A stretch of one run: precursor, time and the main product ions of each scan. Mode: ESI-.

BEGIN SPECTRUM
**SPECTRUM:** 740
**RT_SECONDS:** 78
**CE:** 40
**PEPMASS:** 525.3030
Peak m/z, I(rel)
203.0872, 100
202.0788, 93
201.0720, 27
152.9962, 4
219.0819, 3
202.9773, 3
END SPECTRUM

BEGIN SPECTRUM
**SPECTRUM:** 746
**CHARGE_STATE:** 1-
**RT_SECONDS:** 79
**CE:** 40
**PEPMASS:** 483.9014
Peak m/z, I(rel)
203.0871, 100
202.0788, 100
201.0715, 35
61.9885, 4
219.0812, 4
202.9785, 3
146.9663, 3
460.3255, 2
END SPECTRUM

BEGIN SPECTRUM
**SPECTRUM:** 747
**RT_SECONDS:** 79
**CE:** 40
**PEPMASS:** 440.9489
Peak m/z, I(rel)
203.0873, 100
202.0788, 89
201.0715, 33
176.9297, 3
202.9777, 3
END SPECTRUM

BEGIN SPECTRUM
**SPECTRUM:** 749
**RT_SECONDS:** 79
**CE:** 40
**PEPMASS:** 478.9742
Peak m/z, I(rel)
203.0869, 100
202.0788, 97
201.0718, 33
242.9872, 3
202.9786, 2
219.0821, 2
202.0158, 2
END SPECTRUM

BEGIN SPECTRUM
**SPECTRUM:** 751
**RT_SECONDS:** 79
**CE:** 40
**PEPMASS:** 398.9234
Peak m/z, I(rel)
203.0871, 100
202.0788, 93
201.0715, 32
61.9885, 7
146.9662, 4
202.0578, 3
202.9792, 2
END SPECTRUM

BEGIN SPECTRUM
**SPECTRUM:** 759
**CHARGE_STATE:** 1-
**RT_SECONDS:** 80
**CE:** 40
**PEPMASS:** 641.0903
Peak m/z, I(rel)
202.0788, 100
203.0873, 90
201.0721, 26
146.9664, 8
61.9886, 5
200.0596, 3
90.9899, 3
78.0537, 3
57.9388, 3
END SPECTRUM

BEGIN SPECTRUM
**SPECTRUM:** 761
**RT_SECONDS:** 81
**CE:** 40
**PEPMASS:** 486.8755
Peak m/z, I(rel)
203.0871, 100
202.0788, 97
201.0719, 34
61.9882, 13
146.9662, 12
257.7818, 3
END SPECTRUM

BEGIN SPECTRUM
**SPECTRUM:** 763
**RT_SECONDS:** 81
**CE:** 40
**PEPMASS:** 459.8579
Peak m/z, I(rel)
203.0870, 100
202.0788, 98
201.0714, 36
61.9885, 11
146.9660, 7
76.0134, 3
END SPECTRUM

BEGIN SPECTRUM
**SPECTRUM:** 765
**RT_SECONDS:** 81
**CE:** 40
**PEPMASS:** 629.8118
Peak m/z, I(rel)
203.0869, 100
202.0788, 97
201.0717, 33
61.9886, 8
146.9654, 5
202.9792, 3
194.7653, 3
150.8238, 3
363.0743, 2
END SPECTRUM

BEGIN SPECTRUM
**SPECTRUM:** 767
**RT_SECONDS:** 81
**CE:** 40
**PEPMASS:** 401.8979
Peak m/z, I(rel)
203.0872, 100
202.0788, 90
201.0718, 32
61.9884, 21
146.9664, 11
202.9774, 4
278.7163, 3
136.0817, 2
END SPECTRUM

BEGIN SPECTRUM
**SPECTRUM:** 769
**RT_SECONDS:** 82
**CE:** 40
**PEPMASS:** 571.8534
Peak m/z, I(rel)
203.0871, 100
202.0788, 95
201.0713, 35
146.9662, 11
61.9885, 9
198.0419, 3
END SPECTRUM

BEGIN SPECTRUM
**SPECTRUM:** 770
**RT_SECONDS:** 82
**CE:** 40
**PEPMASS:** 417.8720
Peak m/z, I(rel)
202.0788, 100
203.0871, 99
201.0713, 35
146.9664, 4
203.0505, 4
61.9885, 3
51.0548, 3
201.9908, 3
END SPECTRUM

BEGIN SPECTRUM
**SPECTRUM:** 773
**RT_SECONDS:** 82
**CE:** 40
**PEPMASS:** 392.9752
Peak m/z, I(rel)
203.0872, 100
202.0788, 91
201.0720, 30
61.9886, 10
146.9664, 5
202.9776, 4
162.8798, 3
END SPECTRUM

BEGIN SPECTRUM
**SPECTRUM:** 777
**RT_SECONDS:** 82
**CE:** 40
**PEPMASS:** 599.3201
Peak m/z, I(rel)
202.0788, 100
203.0872, 93
201.0714, 37
283.2644, 8
599.3239, 6
202.0555, 6
61.9885, 5
152.9959, 5
432.0148, 3
146.9645, 3
511.9009, 3
239.1409, 3
END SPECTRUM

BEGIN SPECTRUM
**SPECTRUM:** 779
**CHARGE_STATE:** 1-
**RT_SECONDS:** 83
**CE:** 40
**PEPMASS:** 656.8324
Peak m/z, I(rel)
203.0870, 100
202.0788, 96
201.0720, 28
146.9665, 5
61.9885, 4
202.9785, 3
END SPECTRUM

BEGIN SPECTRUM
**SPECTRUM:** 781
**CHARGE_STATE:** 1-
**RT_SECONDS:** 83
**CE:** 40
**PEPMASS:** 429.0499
Peak m/z, I(rel)
203.0870, 100
202.0788, 96
201.0712, 34
215.0060, 9
347.0468, 5
219.0821, 3
202.9783, 3
151.0126, 2
124.9495, 2
END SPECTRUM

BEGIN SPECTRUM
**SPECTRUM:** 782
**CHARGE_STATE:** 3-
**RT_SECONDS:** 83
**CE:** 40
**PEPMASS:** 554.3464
Peak m/z, I(rel)
203.0870, 100
202.0788, 95
201.0715, 25
255.2328, 4
61.9887, 3
219.0827, 2
146.9658, 2
71.5797, 2
END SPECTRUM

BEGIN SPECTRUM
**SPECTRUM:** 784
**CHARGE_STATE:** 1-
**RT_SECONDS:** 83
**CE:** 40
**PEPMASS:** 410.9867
Peak m/z, I(rel)
202.0788, 100
203.0870, 98
201.0718, 28
202.9793, 3
END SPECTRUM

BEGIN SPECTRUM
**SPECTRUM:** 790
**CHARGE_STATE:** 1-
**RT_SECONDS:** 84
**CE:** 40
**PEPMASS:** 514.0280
Peak m/z, I(rel)
203.0870, 100
202.0788, 88
201.0714, 29
350.0244, 3
61.9886, 2
202.9785, 2
END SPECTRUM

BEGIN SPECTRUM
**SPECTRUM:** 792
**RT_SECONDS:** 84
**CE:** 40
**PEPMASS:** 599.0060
Peak m/z, I(rel)
203.0872, 100
202.0788, 93
201.0717, 31
61.9885, 3
202.9785, 2
END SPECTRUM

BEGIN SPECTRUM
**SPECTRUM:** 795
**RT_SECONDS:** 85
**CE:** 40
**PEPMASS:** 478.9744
Peak m/z, I(rel)
203.0871, 100
202.0788, 89
201.0718, 30
61.9885, 3
242.9861, 2
202.9779, 2
203.0340, 2
END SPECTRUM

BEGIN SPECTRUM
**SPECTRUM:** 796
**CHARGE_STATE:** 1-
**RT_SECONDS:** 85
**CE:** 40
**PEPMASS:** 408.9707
Peak m/z, I(rel)
202.0788, 100
203.0871, 91
201.0716, 35
61.9884, 16
146.9663, 6
241.9919, 4
201.0495, 2
157.0140, 2
202.9765, 2
END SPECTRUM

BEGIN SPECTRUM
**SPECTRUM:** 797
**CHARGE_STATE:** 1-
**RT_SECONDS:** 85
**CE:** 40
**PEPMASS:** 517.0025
Peak m/z, I(rel)
203.0871, 100
202.0788, 94
201.0715, 38
219.0831, 2
202.9777, 2
417.4897, 2
174.1315, 2
END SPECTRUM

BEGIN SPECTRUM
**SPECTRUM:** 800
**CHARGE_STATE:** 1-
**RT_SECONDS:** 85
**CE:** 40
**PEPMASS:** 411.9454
Peak m/z, I(rel)
203.0869, 100
202.0788, 99
201.0716, 31
61.9883, 12
146.9664, 6
201.0930, 3
241.9916, 3
219.0830, 2
157.0137, 2
END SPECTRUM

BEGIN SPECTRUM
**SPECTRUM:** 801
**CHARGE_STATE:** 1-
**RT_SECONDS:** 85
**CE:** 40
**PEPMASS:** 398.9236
Peak m/z, I(rel)
203.0872, 100
202.0788, 89
201.0723, 31
146.9665, 5
202.9789, 5
61.9883, 4
80.0152, 3
193.7686, 3
391.9802, 3
249.0130, 3
79.0361, 3
END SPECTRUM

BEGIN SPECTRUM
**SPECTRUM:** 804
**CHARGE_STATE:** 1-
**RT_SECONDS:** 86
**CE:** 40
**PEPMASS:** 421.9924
Peak m/z, I(rel)
203.0864, 100
202.0788, 89
201.0713, 28
157.0137, 7
61.9883, 5
202.0555, 4
203.0520, 3
337.0155, 3
220.2354, 3
95.1061, 3
241.9921, 3
END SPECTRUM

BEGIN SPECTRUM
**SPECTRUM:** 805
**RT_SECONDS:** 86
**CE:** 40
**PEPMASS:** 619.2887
Peak m/z, I(rel)
202.0788, 100
203.0868, 98
201.0717, 28
203.0520, 3
61.9884, 3
146.9662, 3
579.3118, 3
202.9782, 3
579.4399, 3
332.8103, 2
END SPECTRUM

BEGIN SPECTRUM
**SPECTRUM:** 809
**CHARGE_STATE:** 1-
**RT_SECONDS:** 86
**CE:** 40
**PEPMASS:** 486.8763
Peak m/z, I(rel)
203.0870, 100
202.0788, 93
201.0715, 32
146.9668, 9
61.9884, 9
202.9777, 5
202.9548, 3
END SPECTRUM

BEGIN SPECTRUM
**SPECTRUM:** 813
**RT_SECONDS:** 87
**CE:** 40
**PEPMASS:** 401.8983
Peak m/z, I(rel)
202.0788, 100
203.0870, 99
201.0715, 36
61.9883, 17
146.9663, 10
159.8256, 3
296.1272, 3
END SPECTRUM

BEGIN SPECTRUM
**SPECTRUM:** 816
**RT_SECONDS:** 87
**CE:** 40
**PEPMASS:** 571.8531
Peak m/z, I(rel)
203.0873, 100
202.0788, 92
201.0715, 34
61.9886, 8
146.9664, 4
448.2882, 3
233.8142, 2
END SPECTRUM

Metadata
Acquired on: Thermo Orbitrap Exploris 120
Run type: pooled QC
Method: QC scan range m/z 390-1050
This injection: chromatography: HILIC; Atlantis Premier BEH Z-HILIC Column (2.1 × 100 mm, 1.7 μm); material: Colon
Study: Untargeted metabolomics of the colon tissues from TIGARf/f mice and TIGARf/fVil1-Cre mice
